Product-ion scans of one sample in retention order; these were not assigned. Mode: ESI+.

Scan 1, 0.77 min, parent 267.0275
{"peak_mz": [85.025, 98.974, 99.980, 104.108, 112.995, 116.984, 124.988, 130.999, 138.999, 143.007, 155.000, 159.000, 161.012, 173.016, 178.016, 179.021, 221.032, 239.049], "h": [42, 999, 37, 54, 39, 77, 164, 121, 55, 52, 81, 153, 216, 37, 47, 107, 106, 68]}

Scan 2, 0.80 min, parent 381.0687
{"peak_mz": [85.029, 156.038, 192.044, 193.058, 195.001, 199.032, 201.008, 201.052, 202.060, 203.064, 208.050, 239.062, 248.086, 282.071, 289.063, 290.092, 293.094, 381.074], "h": [33, 65, 75, 48, 41, 37, 34, 114, 999, 30, 32, 34, 46, 37, 80, 34, 118, 42]}

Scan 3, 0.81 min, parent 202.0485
{"peak_mz": [69.034, 73.029, 80.001, 85.028, 89.006, 98.012, 98.976, 102.015, 107.021, 110.013, 110.976, 111.020, 112.991, 116.987, 120.024, 124.993, 129.029, 158.995], "h": [145, 76, 85, 80, 178, 108, 999, 186, 69, 82, 161, 203, 152, 70, 220, 96, 103, 85]}

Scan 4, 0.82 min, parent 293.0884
{"peak_mz": [110.013, 111.019, 120.024, 125.018, 129.030, 141.029, 147.032, 154.038, 156.036, 162.036, 165.041, 169.045, 171.042, 175.043, 184.048, 193.056, 202.060, 221.033], "h": [38, 111, 88, 38, 83, 80, 93, 45, 217, 79, 39, 43, 156, 51, 72, 154, 999, 104]}

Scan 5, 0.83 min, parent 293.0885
{"peak_mz": [111.021, 120.025, 125.020, 129.033, 132.023, 138.023, 141.032, 147.032, 154.038, 156.036, 162.037, 165.042, 171.041, 184.053, 193.054, 202.061, 203.057, 221.031], "h": [77, 76, 56, 78, 62, 55, 129, 77, 47, 266, 95, 42, 218, 91, 159, 999, 41, 57]}

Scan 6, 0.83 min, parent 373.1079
{"peak_mz": [85.028, 97.024, 127.039, 150.033, 153.034, 156.032, 171.043, 183.041, 192.046, 193.050, 194.073, 201.052, 202.064, 221.030, 239.042, 281.052, 282.079, 283.089], "h": [169, 40, 71, 41, 56, 72, 50, 53, 862, 39, 150, 999, 120, 66, 65, 230, 447, 131]}

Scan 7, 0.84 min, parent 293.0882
{"peak_mz": [111.018, 120.025, 129.034, 132.025, 138.027, 141.029, 147.032, 148.035, 156.037, 162.033, 163.044, 165.042, 171.040, 184.050, 193.057, 202.060, 203.022, 221.027], "h": [102, 48, 65, 55, 41, 80, 74, 56, 155, 74, 40, 43, 156, 109, 111, 999, 37, 39]}

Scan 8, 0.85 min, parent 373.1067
{"peak_mz": [85.028, 115.035, 127.043, 141.031, 145.051, 156.041, 171.043, 174.034, 192.048, 194.075, 201.054, 202.058, 209.048, 210.058, 221.030, 281.054, 282.082, 283.088], "h": [116, 86, 176, 69, 105, 183, 69, 106, 999, 149, 953, 352, 79, 76, 189, 375, 483, 244]}

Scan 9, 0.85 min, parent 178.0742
{"peak_mz": [64.996, 77.039, 80.002, 89.006, 92.050, 98.977, 104.050, 106.065, 107.017, 112.989, 118.064, 132.045, 132.081, 133.046, 134.095, 150.053, 150.091, 168.063], "h": [90, 275, 100, 125, 107, 298, 192, 259, 92, 80, 80, 999, 135, 97, 409, 252, 330, 185]}

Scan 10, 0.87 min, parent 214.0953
{"peak_mz": [71.011, 93.067, 96.081, 100.990, 121.068, 122.096, 149.063, 166.090, 168.101, 169.105], "h": [29, 52, 59, 24, 23, 231, 40, 25, 999, 123]}

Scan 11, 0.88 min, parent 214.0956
{"peak_mz": [74.060, 77.039, 81.071, 91.055, 93.070, 94.079, 96.080, 120.083, 121.063, 122.097, 123.098, 131.048, 149.058, 166.090, 167.085, 168.102, 169.104, 196.087], "h": [35, 36, 46, 43, 91, 44, 98, 66, 242, 193, 40, 37, 102, 108, 40, 999, 102, 44]}

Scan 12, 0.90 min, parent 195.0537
{"peak_mz": [71.012, 77.039, 79.054, 81.033, 81.070, 91.054, 92.055, 93.070, 94.070, 95.051, 103.054, 104.065, 105.049, 105.074, 107.050, 121.066, 122.069, 149.061], "h": [59, 384, 135, 74, 209, 632, 62, 487, 43, 52, 307, 62, 58, 78, 90, 999, 113, 235]}

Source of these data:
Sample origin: Eremophila fraseri
Instrument: micrOTOF-Q II
Study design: Leaf extracts of 291 species and subspecies of the plant tribe Myoporeae, mainly Eremophila, were profiled by untargeted LC-MS/MS to build a molecular network of chemical diversity. Samples are grouped by phylogenetic clade, leaf traits, pollination, distribution and traditional use. Pooled QC samples are included.
Run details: phylogenetic clade: h11; material: leaf extract; setting: eremean
Study: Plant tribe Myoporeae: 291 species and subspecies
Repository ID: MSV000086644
